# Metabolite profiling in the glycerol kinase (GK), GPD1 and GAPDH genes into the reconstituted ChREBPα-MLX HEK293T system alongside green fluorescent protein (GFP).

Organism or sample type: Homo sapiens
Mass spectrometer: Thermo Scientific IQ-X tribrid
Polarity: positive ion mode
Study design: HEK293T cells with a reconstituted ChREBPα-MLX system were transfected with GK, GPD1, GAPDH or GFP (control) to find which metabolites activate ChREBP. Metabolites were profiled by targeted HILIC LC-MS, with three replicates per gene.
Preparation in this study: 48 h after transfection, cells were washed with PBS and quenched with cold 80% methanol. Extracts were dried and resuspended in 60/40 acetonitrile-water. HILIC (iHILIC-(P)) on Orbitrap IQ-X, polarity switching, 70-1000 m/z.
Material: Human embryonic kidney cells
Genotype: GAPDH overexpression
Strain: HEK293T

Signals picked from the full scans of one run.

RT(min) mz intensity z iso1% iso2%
11.96 243.158 2.0e6 2 22 -
11.96 161.129 1.5e6 1 7 -
12.12 98.071 1.3e6 1 4 -
12.42 257.933 6.9e5 - - -
12.45 246.182 3.6e6 1 11 1
12.66 147.113 3.4e7 1 0 -
12.66 130.086 8.9e6 1 6 -
12.66 84.081 5.1e6 1 5 -
12.66 148.116 2.2e6 1 1 -
12.66 102.091 2.1e6 1 6 -
12.71 228.100 1.4e7 1 8 1
12.71 212.095 5.9e6 1 7 4
12.71 84.081 4.1e6 1 7 -
12.71 114.066 2.1e6 1 4 -
12.71 116.071 1.6e6 1 6 -
12.71 128.071 1.0e6 1 8 -
12.71 358.201 9.5e5 1 14 4
12.71 104.071 8.4e5 1 6 -
12.71 123.055 7.2e5 - - -
12.71 250.051 6.9e5 1 6 8
12.95 175.119 1.9e7 1 6 -
13.01 98.071 2.0e6 1 5 -
13.01 124.087 8.9e5 1 8 -
13.03 130.098 2.0e6 1 5 -
13.03 127.098 8.9e5 1 4 -
13.28 189.135 1.6e6 1 8 -
13.98 118.086 2.4e6 1 4 -
13.98 218.187 1.1e6 1 10 -
13.98 171.149 9.4e5 1 10 -
13.98 74.097 9.2e5 - - -
13.98 171.113 7.4e5 1 9 -
14.97 128.954 3.3e7 1 1 1
14.97 234.918 1.6e7 1 2 1
14.97 168.946 1.5e7 1 1 1
14.97 274.911 1.3e7 1 2 1
14.97 340.883 7.2e6 1 4 2
14.97 380.876 4.4e6 1 4 2
14.97 446.847 3.3e6 1 5 2
14.97 208.939 2.4e6 1 1 1
14.97 318.901 2.4e6 1 4 2
14.97 486.840 1.9e6 1 5 3
14.97 552.812 1.8e6 1 6 4
14.97 296.919 1.1e6 1 3 -
14.97 636.794 7.9e5 1 7 4
14.97 658.776 7.3e5 1 9 5
15.00 424.865 1.1e6 - - -
15.00 402.883 1.1e6 1 5 -
15.07 396.849 1.8e6 1 4 6
15.07 462.821 1.2e6 1 5 7
15.07 568.786 7.9e5 1 7 9
15.07 502.814 7.8e5 1 5 8
15.10 290.885 4.6e6 1 2 6
15.10 356.857 2.5e6 1 3 6
15.10 224.913 9.1e5 - - -
15.10 334.875 8.0e5 1 3 8
15.12 184.920 6.3e6 1 1 7
15.12 250.892 6.2e6 1 2 7
15.12 372.831 1.6e6 1 3 13
15.12 412.823 1.1e6 1 3 13
15.12 478.795 8.6e5 1 5 15
15.15 144.928 1.7e7 1 1 7
15.15 94.930 3.0e6 - - -
15.15 306.859 2.7e6 1 3 13
15.15 428.797 6.9e5 - - -
15.17 200.894 5.2e6 1 1 14
15.17 266.866 4.6e6 1 2 13
15.17 78.956 3.0e6 - - -
15.17 322.833 2.4e6 1 3 20
15.17 388.805 1.1e6 1 4 21
15.20 160.902 1.4e7 1 1 15
15.20 282.840 4.1e6 1 3 19
15.20 338.807 1.4e6 1 3 27
15.20 404.779 7.3e5 1 4 25
15.23 94.930 7.5e6 - - -
15.23 216.868 3.5e6 1 1 20
15.23 298.814 2.8e6 1 2 28
15.23 96.928 1.3e6 - - -
15.25 176.876 1.0e7 1 1 23
15.25 78.956 2.6e6 - - -
15.25 354.781 7.6e5 1 2 35
15.28 232.842 1.2e6 1 2 29
15.28 314.788 1.1e6 1 2 34
15.28 276.832 7.2e5 1 2 30
15.54 144.928 8.5e5 - - -
15.81 228.100 4.6e6 1 7 1
15.81 212.095 2.4e6 1 8 4
15.81 118.086 1.9e6 1 5 -
15.81 114.066 1.6e6 1 5 -
15.81 74.097 1.0e6 1 5 -
15.81 171.149 9.6e5 1 10 -
15.81 116.071 8.9e5 1 5 -
15.81 171.113 7.4e5 1 9 -
16.59 74.097 7.1e5 - - -
16.76 74.097 7.0e5 - - -
16.84 74.097 7.5e5 - - -
17.00 74.097 7.2e5 - - -
17.79 74.097 8.3e5 - - -
